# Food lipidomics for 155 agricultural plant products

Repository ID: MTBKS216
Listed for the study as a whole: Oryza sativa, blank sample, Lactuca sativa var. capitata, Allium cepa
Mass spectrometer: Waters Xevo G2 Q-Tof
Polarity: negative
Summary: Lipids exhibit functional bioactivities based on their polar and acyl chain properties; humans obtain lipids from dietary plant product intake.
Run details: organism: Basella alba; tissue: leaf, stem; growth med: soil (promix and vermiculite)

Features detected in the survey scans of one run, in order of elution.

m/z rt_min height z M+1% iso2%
134.034 6.97 3.4e2 - - -
144.883 6.97 3.2e2 - - -
1086.831 6.97 3.2e2 - - -
802.567 6.97 3.1e2 - - -
694.458 6.97 3.7e2 - - -
804.574 6.97 2.7e2 - - -
1062.796 6.97 2.7e2 - - -
917.701 6.98 4.3e2 - - -
928.723 6.98 2.7e2 - - -
732.444 6.98 2.3e2 - - -
967.678 6.98 2.2e2 - - -
944.725 6.98 4.8e2 - - -
1087.805 6.98 4.7e2 - - -
693.463 6.99 5.7e2 - - -
871.624 6.99 5.4e2 - - -
958.719 6.99 6.9e2 - - -
870.623 6.99 3.6e2 - - -
691.425 7.00 6.7e2 - - -
937.535 7.00 3.8e2 - - -
994.683 7.00 3.4e2 - - -
901.703 7.00 3.1e2 - - -
1121.792 7.00 3.3e2 - - -
224.942 7.00 2.1e2 - - -
134.037 7.00 2.1e2 - - -
898.644 7.00 3.5e2 - - -
960.734 7.00 3.3e2 - - -
142.884 7.00 3.0e2 - - -
1444.925 7.00 2.1e2 - - -
695.467 7.01 6.0e2 - - -
914.700 7.01 4.2e2 - - -
148.052 7.01 2.7e2 - - -
107.023 7.01 2.3e2 - - -
120.057 7.01 2.2e2 - - -
958.734 7.01 6.9e2 - - -
144.922 7.01 3.0e2 - - -
1056.707 7.01 2.2e2 1 74 -
933.691 7.02 6.1e2 1 36 -
571.471 7.02 3.8e2 - - -
959.720 7.02 7.4e2 - - -
934.711 7.02 4.5e2 - - -
967.678 7.03 5.2e2 - - -
697.497 7.03 3.4e2 - - -
938.546 7.03 2.7e2 - - -
697.481 7.03 4.0e2 - - -
221.843 7.03 3.4e2 - - -
696.481 7.03 2.6e2 - - -
1085.836 7.03 2.6e2 - - -
693.452 7.03 6.6e2 - - -
255.827 7.03 3.7e2 - - -
1245.781 7.03 3.0e2 1 47 -
932.709 7.04 5.1e2 - - -
871.626 7.04 2.5e2 - - -
856.701 7.04 3.2e2 - - -
872.630 7.04 2.7e2 - - -
1443.951 7.04 2.5e2 - - -
697.458 7.05 3.5e2 - - -
322.718 7.05 3.4e2 - - -
945.703 7.05 3.3e2 - - -
960.729 7.05 2.8e2 - - -
135.046 7.05 2.4e2 - - -
917.720 7.05 2.2e2 - - -
159.978 7.05 3.1e2 - - -
571.480 7.05 2.4e2 - - -
319.226 7.05 2.3e2 - - -
944.740 7.05 6.8e2 - - -
121.041 7.05 3.0e2 - - -
101.935 7.05 2.7e2 - - -
956.743 7.05 2.6e2 - - -
628.533 7.05 2.4e2 - - -
884.700 7.06 6.2e2 - - -
916.721 7.06 4.5e2 - - -
124.050 7.06 2.7e2 - - -
871.641 7.07 4.1e2 - - -
299.206 7.07 5.2e2 - - -
691.442 7.07 4.3e2 - - -
144.883 7.07 3.9e2 - - -
870.715 7.07 3.6e2 - - -
898.661 7.07 2.8e2 - - -
795.614 7.07 2.3e2 - - -
148.049 7.07 2.2e2 - - -
939.531 7.08 4.6e2 - - -
615.534 7.08 2.8e2 - - -
1421.949 7.08 2.6e2 - - -
968.734 7.08 2.3e2 - - -
916.706 7.08 5.8e2 - - -
929.742 7.08 2.3e2 - - -
900.683 7.08 2.2e2 - - -
1087.821 7.08 2.1e2 - - -
732.443 7.08 5.2e2 - - -
672.471 7.08 4.3e2 - - -
320.714 7.08 2.9e2 - - -
883.705 7.09 4.7e2 - - -
945.720 7.09 3.9e2 1 60 -
144.880 7.09 2.6e2 - - -
180.839 7.10 7.3e2 - - -
1027.738 7.10 2.7e2 - - -
148.053 7.10 2.4e2 - - -
197.809 7.10 7.8e2 - - -
944.730 7.10 7.1e2 - - -
959.704 7.10 2.9e2 - - -
